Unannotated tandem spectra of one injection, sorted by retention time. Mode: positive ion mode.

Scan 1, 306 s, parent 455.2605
m/z 175.110 i 9
m/z 213.078 i 10
m/z 217.137 i 10
m/z 241.059 i 9
m/z 257.108 i 11
m/z 261.160 i 9
m/z 266.201 i 9
m/z 281.057 i 9
m/z 301.103 i 11
m/z 339.012 i 11
m/z 394.272 i 9
m/z 409.977 i 10
m/z 429.941 i 11
m/z 438.010 i 12
m/z 453.145 i 9
m/z 453.186 i 32
m/z 453.283 i 12
m/z 455.261 i 100

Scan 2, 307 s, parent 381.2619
m/z 127.041 i 21
m/z 135.081 i 22
m/z 193.123 i 18
m/z 217.075 i 23
m/z 223.126 i 22
m/z 227.067 i 19
m/z 247.091 i 24
m/z 254.099 i 27
m/z 287.058 i 24
m/z 288.887 i 19
m/z 302.827 i 24
m/z 321.183 i 20
m/z 323.114 i 25
m/z 371.686 i 26
m/z 373.970 i 20
m/z 379.205 i 28
m/z 379.273 i 28
m/z 381.262 i 100

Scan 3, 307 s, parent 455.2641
m/z 111.116 i 25
m/z 137.141 i 21
m/z 176.110 i 28
m/z 185.113 i 23
m/z 189.087 i 24
m/z 189.106 i 21
m/z 199.138 i 25
m/z 215.067 i 22
m/z 233.071 i 28
m/z 245.077 i 24
m/z 247.088 i 23
m/z 334.244 i 22
m/z 377.270 i 26
m/z 380.227 i 24
m/z 389.860 i 23
m/z 398.861 i 24
m/z 453.186 i 32
m/z 455.265 i 100

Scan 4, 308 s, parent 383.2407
m/z 130.071 i 4
m/z 151.053 i 5
m/z 185.118 i 3
m/z 256.218 i 3
m/z 260.160 i 3
m/z 281.114 i 4
m/z 289.093 i 3
m/z 289.174 i 4
m/z 299.206 i 4
m/z 322.216 i 3
m/z 363.694 i 4
m/z 364.785 i 4
m/z 367.254 i 3
m/z 373.108 i 3
m/z 373.697 i 4
m/z 381.262 i 23
m/z 381.339 i 3
m/z 383.241 i 100

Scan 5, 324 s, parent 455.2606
m/z 183.121 i 12
m/z 200.103 i 13
m/z 217.143 i 16
m/z 224.132 i 14
m/z 227.061 i 12
m/z 229.076 i 14
m/z 239.179 i 14
m/z 278.206 i 14
m/z 324.827 i 15
m/z 331.232 i 18
m/z 338.103 i 12
m/z 339.386 i 15
m/z 343.190 i 16
m/z 413.987 i 15
m/z 431.275 i 15
m/z 437.339 i 23
m/z 444.985 i 15
m/z 455.264 i 100

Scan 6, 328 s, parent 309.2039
m/z 170.092 i 29
m/z 175.120 i 18
m/z 198.080 i 15
m/z 241.071 i 17
m/z 245.060 i 19
m/z 257.127 i 24
m/z 267.190 i 18
m/z 277.044 i 22
m/z 283.898 i 20
m/z 288.761 i 5
m/z 293.132 i 12
m/z 293.214 i 22
m/z 307.153 i 20
m/z 307.226 i 16
m/z 309.202 i 100

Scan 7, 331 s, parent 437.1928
m/z 121.039 i 21
m/z 133.109 i 20
m/z 158.104 i 21
m/z 181.044 i 17
m/z 209.130 i 18
m/z 300.889 i 17
m/z 317.127 i 18
m/z 319.106 i 18
m/z 333.123 i 23
m/z 368.778 i 18
m/z 404.376 i 20
m/z 411.273 i 20
m/z 413.133 i 19
m/z 417.182 i 17
m/z 418.236 i 18
m/z 419.251 i 23
m/z 435.285 i 36
m/z 437.194 i 100

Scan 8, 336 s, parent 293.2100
m/z 91.050 i 23
m/z 119.086 i 15
m/z 125.106 i 27
m/z 137.137 i 26
m/z 141.116 i 23
m/z 163.111 i 18
m/z 187.112 i 15
m/z 191.176 i 16
m/z 198.925 i 28
m/z 210.145 i 20
m/z 223.143 i 19
m/z 235.198 i 19
m/z 253.106 i 20
m/z 256.109 i 22
m/z 277.211 i 23
m/z 278.083 i 23
m/z 291.250 i 30
m/z 293.207 i 100

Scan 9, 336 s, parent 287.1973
m/z 129.055 i 13
m/z 165.124 i 28
m/z 205.018 i 26
m/z 209.199 i 19
m/z 229.193 i 21
m/z 236.079 i 24
m/z 241.226 i 21
m/z 270.884 i 13
m/z 284.926 i 21
m/z 287.200 i 100

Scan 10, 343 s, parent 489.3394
m/z 125.061 i 9
m/z 213.100 i 13
m/z 218.150 i 8
m/z 261.143 i 9
m/z 275.205 i 8
m/z 276.134 i 9
m/z 283.177 i 9
m/z 330.888 i 8
m/z 331.225 i 7
m/z 337.016 i 9
m/z 338.282 i 11
m/z 374.979 i 8
m/z 387.319 i 9
m/z 395.874 i 9
m/z 419.128 i 10
m/z 469.126 i 9
m/z 487.364 i 11
m/z 489.340 i 100

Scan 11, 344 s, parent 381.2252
m/z 90.054 i 7
m/z 143.072 i 7
m/z 197.112 i 7
m/z 203.143 i 5
m/z 256.154 i 7
m/z 277.250 i 6
m/z 286.094 i 5
m/z 291.240 i 4
m/z 295.808 i 6
m/z 319.102 i 8
m/z 325.161 i 5
m/z 337.196 i 5
m/z 357.153 i 7
m/z 360.174 i 7
m/z 363.211 i 6
m/z 379.214 i 5
m/z 379.253 i 6
m/z 381.225 i 100

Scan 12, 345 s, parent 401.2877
m/z 99.089 i 19
m/z 109.101 i 22
m/z 113.075 i 15
m/z 125.135 i 25
m/z 159.084 i 19
m/z 165.162 i 19
m/z 194.126 i 17
m/z 235.140 i 23
m/z 241.142 i 16
m/z 290.208 i 19
m/z 291.191 i 25
m/z 303.236 i 20
m/z 305.035 i 16
m/z 319.166 i 23
m/z 367.711 i 20
m/z 383.293 i 28
m/z 399.202 i 23
m/z 401.288 i 100

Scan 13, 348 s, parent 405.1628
m/z 132.105 i 21
m/z 160.081 i 23
m/z 223.144 i 20
m/z 271.160 i 20
m/z 272.158 i 22
m/z 273.006 i 27
m/z 289.181 i 18
m/z 291.162 i 18
m/z 293.211 i 18
m/z 295.159 i 21
m/z 303.184 i 17
m/z 330.240 i 26
m/z 346.167 i 20
m/z 359.234 i 19
m/z 369.207 i 23
m/z 370.133 i 21
m/z 387.158 i 28
m/z 405.164 i 100

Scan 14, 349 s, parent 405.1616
m/z 109.101 i 25
m/z 110.104 i 23
m/z 151.146 i 24
m/z 229.016 i 21
m/z 229.136 i 22
m/z 242.970 i 22
m/z 243.101 i 26
m/z 261.105 i 21
m/z 269.023 i 20
m/z 303.208 i 26
m/z 310.183 i 24
m/z 328.015 i 22
m/z 335.144 i 21
m/z 351.122 i 21
m/z 369.137 i 24
m/z 380.126 i 22
m/z 387.146 i 34
m/z 405.157 i 100

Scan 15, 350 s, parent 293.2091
m/z 109.099 i 69
m/z 137.095 i 56
m/z 155.106 i 69
m/z 179.109 i 62
m/z 235.064 i 72
m/z 265.166 i 97
m/z 275.203 i 100
m/z 291.196 i 81

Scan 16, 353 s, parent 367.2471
m/z 106.049 i 30
m/z 133.095 i 28
m/z 216.205 i 21
m/z 234.058 i 19
m/z 245.067 i 27
m/z 246.082 i 24
m/z 267.031 i 23
m/z 287.187 i 34
m/z 298.858 i 22
m/z 306.208 i 22
m/z 351.303 i 29
m/z 357.202 i 33
m/z 358.664 i 26
m/z 365.143 i 22
m/z 365.233 i 32
m/z 365.269 i 22
m/z 365.299 i 23
m/z 367.246 i 100

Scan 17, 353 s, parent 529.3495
m/z 133.095 i 40
m/z 173.121 i 35
m/z 317.192 i 43
m/z 323.092 i 39
m/z 323.200 i 38
m/z 333.179 i 36
m/z 351.150 i 39
m/z 371.222 i 46
m/z 410.345 i 35
m/z 413.267 i 79
m/z 429.202 i 38
m/z 450.371 i 43
m/z 454.942 i 39
m/z 483.352 i 36
m/z 491.309 i 45
m/z 510.360 i 41
m/z 527.333 i 38
m/z 529.351 i 100

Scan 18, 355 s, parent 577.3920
m/z 123.043 i 14
m/z 183.137 i 10
m/z 203.109 i 10
m/z 214.145 i 14
m/z 247.132 i 10
m/z 265.072 i 9
m/z 267.174 i 14
m/z 268.096 i 10
m/z 271.153 i 10
m/z 275.119 i 10
m/z 298.342 i 9
m/z 313.087 i 10
m/z 399.139 i 12
m/z 423.695 i 15
m/z 464.184 i 10
m/z 575.332 i 19
m/z 575.419 i 11
m/z 577.391 i 100

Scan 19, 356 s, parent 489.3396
m/z 111.124 i 10
m/z 114.066 i 10
m/z 178.108 i 10
m/z 203.177 i 10
m/z 205.138 i 10
m/z 215.178 i 9
m/z 311.243 i 10
m/z 322.223 i 9
m/z 331.225 i 10
m/z 345.155 i 10
m/z 383.176 i 8
m/z 427.248 i 9
m/z 461.258 i 14
m/z 469.312 i 8
m/z 487.282 i 12
m/z 487.329 i 11
m/z 487.370 i 9
m/z 489.340 i 100

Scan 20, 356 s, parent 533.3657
m/z 117.090 i 7
m/z 175.081 i 12
m/z 216.073 i 10
m/z 236.125 i 11
m/z 242.287 i 10
m/z 267.157 i 8
m/z 272.223 i 7
m/z 280.920 i 9
m/z 283.167 i 11
m/z 383.020 i 9
m/z 409.925 i 11
m/z 425.854 i 8
m/z 443.117 i 8
m/z 522.593 i 8
m/z 531.278 i 8
m/z 531.360 i 16
m/z 531.802 i 8
m/z 533.366 i 100

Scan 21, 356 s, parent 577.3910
m/z 123.045 i 13
m/z 181.097 i 12
m/z 258.166 i 11
m/z 261.150 i 12
m/z 303.146 i 11
m/z 342.689 i 12
m/z 353.167 i 12
m/z 354.201 i 11
m/z 373.200 i 17
m/z 377.003 i 11
m/z 401.250 i 14
m/z 445.010 i 11
m/z 467.296 i 16
m/z 525.282 i 12
m/z 541.332 i 11
m/z 543.335 i 11
m/z 571.311 i 17
m/z 577.392 i 100

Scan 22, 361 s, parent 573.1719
m/z 125.093 i 14
m/z 137.085 i 17
m/z 223.081 i 18
m/z 236.235 i 15
m/z 261.160 i 15
m/z 304.111 i 16
m/z 322.194 i 15
m/z 330.193 i 22
m/z 331.189 i 17
m/z 364.230 i 16
m/z 408.737 i 16
m/z 409.244 i 19
m/z 433.313 i 15
m/z 489.505 i 15
m/z 494.695 i 19
m/z 518.014 i 17
m/z 550.284 i 20
m/z 573.177 i 100

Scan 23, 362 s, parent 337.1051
m/z 85.101 i 18
m/z 183.108 i 36
m/z 193.131 i 27
m/z 230.038 i 17
m/z 259.133 i 19
m/z 284.103 i 25
m/z 292.203 i 27
m/z 301.197 i 11
m/z 312.907 i 21
m/z 319.263 i 23
m/z 335.078 i 25
m/z 335.162 i 18
m/z 337.106 i 100

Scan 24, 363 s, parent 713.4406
m/z 275.168 i 20
m/z 316.085 i 24
m/z 324.403 i 23
m/z 362.206 i 18
m/z 368.250 i 18
m/z 371.160 i 21
m/z 371.210 i 17
m/z 371.244 i 18
m/z 382.194 i 19
m/z 404.307 i 17
m/z 413.185 i 18
m/z 430.729 i 21
m/z 440.238 i 17
m/z 519.261 i 21
m/z 595.354 i 17
m/z 602.054 i 18
m/z 638.620 i 22
m/z 713.441 i 100

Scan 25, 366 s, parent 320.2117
m/z 89.060 i 40
m/z 93.066 i 42
m/z 97.099 i 56
m/z 121.072 i 86
m/z 123.111 i 39
m/z 131.003 i 44
m/z 133.063 i 44
m/z 151.094 i 40
m/z 200.966 i 42
m/z 215.096 i 42
m/z 220.140 i 35
m/z 283.162 i 74
m/z 293.040 i 46
m/z 299.905 i 42
m/z 301.158 i 39
m/z 302.192 i 39
m/z 304.207 i 39
m/z 320.213 i 100

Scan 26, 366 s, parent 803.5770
m/z 101.098 i 34
m/z 115.111 i 89
m/z 117.092 i 36
m/z 159.139 i 16
m/z 173.154 i 100
m/z 174.155 i 26
m/z 175.131 i 38
m/z 176.148 i 15
m/z 191.163 i 29
m/z 231.195 i 35
m/z 233.177 i 36
m/z 234.176 i 18
m/z 249.210 i 21
m/z 250.200 i 18
m/z 291.215 i 24
m/z 407.297 i 29
m/z 429.287 i 18
m/z 543.385 i 18

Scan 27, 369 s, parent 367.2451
m/z 139.152 i 17
m/z 152.151 i 15
m/z 159.104 i 17
m/z 174.052 i 13
m/z 190.959 i 14
m/z 209.050 i 15
m/z 223.084 i 14
m/z 256.935 i 15
m/z 273.183 i 15
m/z 309.289 i 17
m/z 350.181 i 20
m/z 356.897 i 15
m/z 359.668 i 16
m/z 360.204 i 20
m/z 365.131 i 31
m/z 365.188 i 21
m/z 365.266 i 22
m/z 367.245 i 100

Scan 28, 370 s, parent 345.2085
m/z 145.104 i 15
m/z 160.025 i 13
m/z 171.012 i 25
m/z 243.144 i 15
m/z 249.149 i 18
m/z 263.233 i 15
m/z 264.168 i 19
m/z 287.092 i 14
m/z 300.157 i 17
m/z 309.184 i 18
m/z 309.272 i 21
m/z 325.164 i 24
m/z 327.198 i 51
m/z 329.191 i 18
m/z 329.264 i 19
m/z 343.186 i 16
m/z 343.220 i 17
m/z 345.211 i 100

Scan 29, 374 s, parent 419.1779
m/z 246.222 i 32
m/z 263.198 i 29
m/z 295.011 i 34
m/z 307.244 i 21
m/z 315.197 i 23
m/z 365.136 i 24
m/z 365.162 i 27
m/z 366.166 i 28
m/z 383.153 i 37
m/z 383.921 i 24
m/z 384.161 i 24
m/z 384.237 i 25
m/z 401.171 i 30
m/z 401.202 i 23
m/z 401.254 i 29
m/z 408.982 i 24
m/z 409.365 i 23
m/z 419.174 i 100

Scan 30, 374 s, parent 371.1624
m/z 88.043 i 20
m/z 209.070 i 21
m/z 248.100 i 12
m/z 251.045 i 17
m/z 257.194 i 15
m/z 272.900 i 19
m/z 273.236 i 13
m/z 291.114 i 15
m/z 319.198 i 16
m/z 324.317 i 10
m/z 337.203 i 19
m/z 353.249 i 16
m/z 355.168 i 12
m/z 358.230 i 30
m/z 369.114 i 16
m/z 369.178 i 33
m/z 369.266 i 52
m/z 371.159 i 100

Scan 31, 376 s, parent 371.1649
m/z 95.090 i 19
m/z 132.031 i 21
m/z 137.127 i 15
m/z 159.079 i 14
m/z 201.127 i 11
m/z 261.224 i 14
m/z 268.265 i 15
m/z 289.140 i 12
m/z 295.202 i 17
m/z 305.125 i 12
m/z 335.180 i 16
m/z 335.220 i 15
m/z 355.329 i 17
m/z 363.192 i 13
m/z 369.158 i 31
m/z 369.227 i 19
m/z 369.260 i 30
m/z 371.165 i 100

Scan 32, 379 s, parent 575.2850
m/z 101.070 i 8
m/z 110.102 i 9
m/z 195.145 i 10
m/z 279.192 i 8
m/z 282.153 i 8
m/z 283.114 i 8
m/z 294.003 i 8
m/z 309.135 i 9
m/z 373.246 i 13
m/z 381.692 i 8
m/z 431.193 i 8
m/z 455.336 i 11
m/z 471.332 i 10
m/z 487.229 i 15
m/z 542.695 i 8
m/z 572.411 i 10
m/z 573.309 i 9
m/z 575.286 i 100

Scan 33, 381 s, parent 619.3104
m/z 196.062 i 6
m/z 225.162 i 6
m/z 239.094 i 7
m/z 301.214 i 6
m/z 361.941 i 8
m/z 412.275 i 6
m/z 490.333 i 7
m/z 493.739 i 9
m/z 499.360 i 17
m/z 500.356 i 10
m/z 509.007 i 7
m/z 515.362 i 6
m/z 536.584 i 7
m/z 537.355 i 6
m/z 539.358 i 9
m/z 614.372 i 7
m/z 615.953 i 8
m/z 619.310 i 100

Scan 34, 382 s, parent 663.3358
m/z 133.090 i 9
m/z 189.109 i 8
m/z 230.969 i 9
m/z 258.169 i 7
m/z 320.206 i 10
m/z 351.168 i 8
m/z 355.221 i 9
m/z 371.130 i 8
m/z 393.217 i 8
m/z 531.324 i 8
m/z 543.389 i 24
m/z 550.031 i 8
m/z 555.003 i 9
m/z 621.277 i 8
m/z 660.321 i 8
m/z 661.405 i 10
m/z 661.462 i 12
m/z 663.333 i 100

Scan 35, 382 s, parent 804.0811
m/z 81.033 i 11
m/z 99.083 i 13
m/z 101.096 i 12
m/z 115.112 i 50
m/z 117.093 i 39
m/z 173.154 i 100
m/z 175.133 i 25
m/z 231.197 i 15
m/z 233.171 i 20
m/z 249.204 i 13
m/z 251.183 i 10
m/z 272.191 i 13
m/z 291.214 i 12
m/z 312.221 i 11
m/z 349.254 i 13
m/z 387.273 i 13
m/z 485.348 i 9
m/z 541.403 i 11

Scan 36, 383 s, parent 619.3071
m/z 171.067 i 11
m/z 247.204 i 11
m/z 298.252 i 15
m/z 308.226 i 12
m/z 317.184 i 12
m/z 319.077 i 12
m/z 342.674 i 19
m/z 365.949 i 12
m/z 423.810 i 12
m/z 472.744 i 12
m/z 483.255 i 17
m/z 499.250 i 12
m/z 499.359 i 26
m/z 515.352 i 15
m/z 533.760 i 13
m/z 601.678 i 12
m/z 617.369 i 20
m/z 619.313 i 100

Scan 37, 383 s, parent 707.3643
m/z 97.105 i 8
m/z 167.108 i 10
m/z 254.096 i 10
m/z 256.237 i 11
m/z 287.149 i 9
m/z 304.211 i 8
m/z 309.181 i 8
m/z 339.217 i 12
m/z 363.276 i 8
m/z 365.264 i 8
m/z 371.160 i 9
m/z 516.333 i 11
m/z 583.614 i 12
m/z 587.414 i 22
m/z 665.325 i 9
m/z 675.022 i 8
m/z 686.445 i 9
m/z 707.360 i 100

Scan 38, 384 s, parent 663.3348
m/z 170.939 i 15
m/z 173.094 i 11
m/z 192.111 i 11
m/z 265.093 i 11
m/z 299.271 i 11
m/z 307.202 i 10
m/z 309.191 i 12
m/z 315.300 i 11
m/z 339.173 i 11
m/z 339.250 i 11
m/z 375.184 i 10
m/z 425.172 i 10
m/z 502.789 i 11
m/z 543.390 i 10
m/z 544.381 i 14
m/z 617.346 i 11
m/z 661.443 i 20
m/z 663.333 i 100

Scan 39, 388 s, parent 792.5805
m/z 109.064 i 32
m/z 115.112 i 82
m/z 117.091 i 100
m/z 159.137 i 72
m/z 173.155 i 80
m/z 175.137 i 65
m/z 231.151 i 41
m/z 231.193 i 28
m/z 233.172 i 50
m/z 291.219 i 32
m/z 349.258 i 37
m/z 365.302 i 32
m/z 407.302 i 28
m/z 465.353 i 32
m/z 693.479 i 50
m/z 695.510 i 28
m/z 739.216 i 28
m/z 739.703 i 28

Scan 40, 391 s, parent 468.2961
m/z 132.068 i 12
m/z 133.081 i 13
m/z 187.145 i 16
m/z 199.093 i 23
m/z 217.078 i 13
m/z 231.136 i 13
m/z 247.082 i 13
m/z 302.047 i 12
m/z 325.035 i 12
m/z 347.160 i 15
m/z 399.756 i 13
m/z 405.943 i 13
m/z 443.768 i 17
m/z 457.281 i 12
m/z 465.786 i 12
m/z 466.302 i 15
m/z 466.513 i 13
m/z 468.299 i 100

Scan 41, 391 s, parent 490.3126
m/z 89.062 i 13
m/z 99.119 i 12
m/z 133.086 i 16
m/z 167.139 i 12
m/z 213.225 i 12
m/z 237.151 i 12
m/z 265.146 i 14
m/z 283.175 i 11
m/z 284.157 i 12
m/z 289.228 i 12
m/z 337.046 i 11
m/z 427.207 i 18
m/z 447.067 i 18
m/z 475.303 i 11
m/z 487.295 i 14
m/z 487.359 i 26
m/z 488.308 i 27
m/z 490.312 i 100

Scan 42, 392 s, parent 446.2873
m/z 83.075 i 11
m/z 89.059 i 11
m/z 134.094 i 9
m/z 177.116 i 11
m/z 211.067 i 9
m/z 214.224 i 10
m/z 232.130 i 11
m/z 254.042 i 14
m/z 276.164 i 9
m/z 299.144 i 14
m/z 371.233 i 9
m/z 401.198 i 11
m/z 425.171 i 10
m/z 427.347 i 9
m/z 431.288 i 9
m/z 435.809 i 13
m/z 444.274 i 14
m/z 446.286 i 100

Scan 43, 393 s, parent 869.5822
m/z 153.089 i 13
m/z 175.094 i 14
m/z 323.242 i 12
m/z 329.173 i 13
m/z 375.115 i 12
m/z 394.173 i 12
m/z 430.312 i 13
m/z 473.294 i 12
m/z 478.233 i 14
m/z 507.296 i 13
m/z 579.499 i 14
m/z 625.174 i 12
m/z 638.067 i 13
m/z 667.289 i 14
m/z 699.401 i 13
m/z 851.517 i 12
m/z 865.635 i 15
m/z 869.577 i 100

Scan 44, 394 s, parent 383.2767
m/z 93.059 i 20
m/z 146.115 i 12
m/z 191.116 i 21
m/z 208.963 i 15
m/z 219.016 i 16
m/z 275.146 i 13
m/z 278.037 i 19
m/z 302.148 i 14
m/z 304.270 i 16
m/z 305.244 i 27
m/z 321.123 i 14
m/z 322.241 i 12
m/z 345.222 i 20
m/z 360.223 i 10
m/z 363.200 i 11
m/z 381.207 i 17
m/z 381.254 i 12
m/z 383.276 i 100

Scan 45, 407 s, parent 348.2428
m/z 97.101 i 72
m/z 111.076 i 77
m/z 112.031 i 86
m/z 123.116 i 77
m/z 135.117 i 100
m/z 149.011 i 72
m/z 215.181 i 58
m/z 219.207 i 81
m/z 223.048 i 60
m/z 237.221 i 67
m/z 245.163 i 60
m/z 259.165 i 63
m/z 293.171 i 70
m/z 293.218 i 86
m/z 308.064 i 79
m/z 311.191 i 58
m/z 311.253 i 60
m/z 331.218 i 93

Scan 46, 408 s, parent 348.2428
m/z 132.006 i 32
m/z 179.135 i 29
m/z 232.096 i 41
m/z 237.197 i 25
m/z 237.224 i 34
m/z 238.231 i 26
m/z 238.253 i 23
m/z 245.154 i 25
m/z 293.184 i 40
m/z 301.072 i 40
m/z 311.188 i 37
m/z 311.264 i 45
m/z 312.192 i 25
m/z 323.048 i 23
m/z 325.178 i 26
m/z 329.202 i 30
m/z 329.260 i 23
m/z 348.245 i 100

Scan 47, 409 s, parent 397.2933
m/z 169.003 i 20
m/z 209.119 i 24
m/z 229.193 i 20
m/z 245.061 i 26
m/z 252.207 i 25
m/z 266.956 i 25
m/z 288.243 i 19
m/z 335.067 i 24
m/z 340.197 i 19
m/z 355.168 i 21
m/z 361.191 i 29
m/z 373.211 i 25
m/z 378.241 i 23
m/z 382.186 i 22
m/z 387.978 i 25
m/z 395.245 i 33
m/z 395.316 i 22
m/z 397.290 i 100

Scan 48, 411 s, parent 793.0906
m/z 115.075 i 24
m/z 115.112 i 66
m/z 116.115 i 15
m/z 117.093 i 60
m/z 135.104 i 16
m/z 157.119 i 14
m/z 173.153 i 100
m/z 174.159 i 21
m/z 175.111 i 27
m/z 175.133 i 69
m/z 176.138 i 23
m/z 189.146 i 16
m/z 231.197 i 38
m/z 233.173 i 38
m/z 234.178 i 17
m/z 291.219 i 15
m/z 349.257 i 19
m/z 407.296 i 16

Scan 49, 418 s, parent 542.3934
m/z 81.031 i 19
m/z 115.111 i 24
m/z 117.092 i 100
m/z 173.154 i 50
m/z 174.147 i 9
m/z 175.111 i 8
m/z 175.135 i 36
m/z 191.163 i 8
m/z 231.196 i 15
m/z 233.176 i 22
m/z 234.181 i 9
m/z 243.176 i 7
m/z 272.192 i 9
m/z 291.214 i 9
m/z 307.248 i 9
m/z 309.232 i 8
m/z 369.258 i 8
m/z 407.301 i 8

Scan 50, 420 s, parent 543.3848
m/z 81.032 i 16
m/z 115.112 i 28
m/z 117.091 i 100
m/z 118.094 i 9
m/z 135.106 i 15
m/z 173.154 i 48
m/z 175.131 i 35
m/z 176.137 i 22
m/z 185.136 i 13
m/z 193.119 i 9
m/z 214.154 i 11
m/z 231.195 i 16
m/z 233.176 i 42
m/z 243.177 i 12
m/z 291.216 i 10
m/z 367.278 i 9
m/z 390.253 i 9
m/z 465.338 i 9

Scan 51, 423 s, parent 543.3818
m/z 81.031 i 29
m/z 99.081 i 30
m/z 101.095 i 21
m/z 115.074 i 17
m/z 115.110 i 55
m/z 117.092 i 100
m/z 135.107 i 16
m/z 173.154 i 54
m/z 174.158 i 22
m/z 175.133 i 83
m/z 231.196 i 37
m/z 233.175 i 35
m/z 234.178 i 19
m/z 235.187 i 19
m/z 243.178 i 21
m/z 349.255 i 16
m/z 369.265 i 23
m/z 429.281 i 17

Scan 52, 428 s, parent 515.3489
m/z 111.120 i 51
m/z 177.111 i 45
m/z 207.053 i 55
m/z 241.167 i 43
m/z 308.236 i 57
m/z 311.257 i 48
m/z 329.213 i 43
m/z 357.232 i 51
m/z 417.508 i 45
m/z 435.365 i 100
m/z 482.292 i 82
m/z 482.326 i 63
m/z 483.334 i 43
m/z 490.306 i 55
m/z 490.801 i 48
m/z 491.291 i 61
m/z 501.304 i 48
m/z 513.357 i 46

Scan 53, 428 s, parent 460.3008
m/z 83.084 i 6
m/z 85.101 i 9
m/z 89.059 i 9
m/z 109.064 i 6
m/z 133.085 i 10
m/z 177.111 i 11
m/z 178.122 i 6
m/z 210.111 i 6
m/z 232.130 i 6
m/z 254.141 i 6
m/z 276.154 i 7
m/z 449.302 i 9
m/z 450.823 i 6
m/z 457.293 i 6
m/z 457.341 i 6
m/z 457.791 i 9
m/z 457.815 i 7
m/z 460.301 i 100

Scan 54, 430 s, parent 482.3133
m/z 89.060 i 47
m/z 95.052 i 24
m/z 96.090 i 27
m/z 99.117 i 24
m/z 115.113 i 25
m/z 117.091 i 23
m/z 210.125 i 26
m/z 285.293 i 20
m/z 308.226 i 22
m/z 329.355 i 26
m/z 373.216 i 20
m/z 401.251 i 22
m/z 416.740 i 24
m/z 461.931 i 25
m/z 465.224 i 22
m/z 471.253 i 23
m/z 479.851 i 22
m/z 482.314 i 100

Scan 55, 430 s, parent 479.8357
m/z 89.057 i 51
m/z 97.105 i 51
m/z 111.114 i 67
m/z 133.086 i 76
m/z 197.229 i 39
m/z 201.122 i 76
m/z 221.146 i 57
m/z 223.201 i 49
m/z 226.096 i 49
m/z 275.182 i 37
m/z 283.178 i 100
m/z 337.251 i 37
m/z 393.273 i 39
m/z 396.720 i 49
m/z 415.152 i 41
m/z 433.264 i 49
m/z 441.385 i 45
m/z 471.335 i 73

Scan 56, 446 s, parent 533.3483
m/z 89.059 i 9
m/z 115.075 i 13
m/z 115.112 i 25
m/z 116.114 i 10
m/z 117.091 i 72
m/z 173.154 i 33
m/z 175.132 i 100
m/z 176.135 i 12
m/z 233.175 i 46
m/z 234.176 i 23
m/z 262.194 i 9
m/z 268.307 i 9
m/z 291.209 i 10
m/z 349.258 i 16
m/z 371.243 i 13
m/z 418.228 i 10
m/z 437.309 i 9
m/z 533.348 i 81

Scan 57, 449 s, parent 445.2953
m/z 86.101 i 6
m/z 89.060 i 10
m/z 117.097 i 6
m/z 124.079 i 7
m/z 133.087 i 13
m/z 188.127 i 5
m/z 210.116 i 6
m/z 221.138 i 5
m/z 221.164 i 5
m/z 222.145 i 6
m/z 329.184 i 5
m/z 329.220 i 7
m/z 404.287 i 5
m/z 421.288 i 5
m/z 429.779 i 6
m/z 442.785 i 6
m/z 443.282 i 6
m/z 445.297 i 100

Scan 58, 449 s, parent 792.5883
m/z 101.095 i 7
m/z 115.075 i 15
m/z 115.112 i 69
m/z 117.091 i 100
m/z 118.097 i 9
m/z 159.139 i 14
m/z 173.154 i 87
m/z 174.157 i 9
m/z 175.133 i 75
m/z 231.160 i 7
m/z 231.196 i 22
m/z 233.175 i 43
m/z 249.210 i 8
m/z 291.218 i 21
m/z 309.229 i 10
m/z 349.259 i 14
m/z 407.302 i 9
m/z 465.342 i 7

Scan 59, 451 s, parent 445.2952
m/z 131.067 i 22
m/z 152.099 i 15
m/z 177.114 i 17
m/z 199.082 i 23
m/z 217.028 i 22
m/z 255.268 i 23
m/z 351.178 i 18
m/z 353.249 i 19
m/z 377.161 i 23
m/z 377.207 i 17
m/z 419.169 i 16
m/z 427.165 i 17
m/z 445.293 i 100

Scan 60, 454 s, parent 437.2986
m/z 82.037 i 8
m/z 115.112 i 18
m/z 135.103 i 11
m/z 151.097 i 9
m/z 180.142 i 10
m/z 185.061 i 13
m/z 185.134 i 13
m/z 188.146 i 8
m/z 286.801 i 9
m/z 339.290 i 9
m/z 369.267 i 8
m/z 371.229 i 10
m/z 418.349 i 8
m/z 419.362 i 12
m/z 429.936 i 9
m/z 435.250 i 10
m/z 437.298 i 100

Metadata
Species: Homo sapiens
Acquired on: maXis
Run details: material: skin swab, upper back; method: reverse phase C18, positive ESI, Maxis Impact II; clinical group: healthy; time: Week 7
Project: Lululemon clothes study
Repository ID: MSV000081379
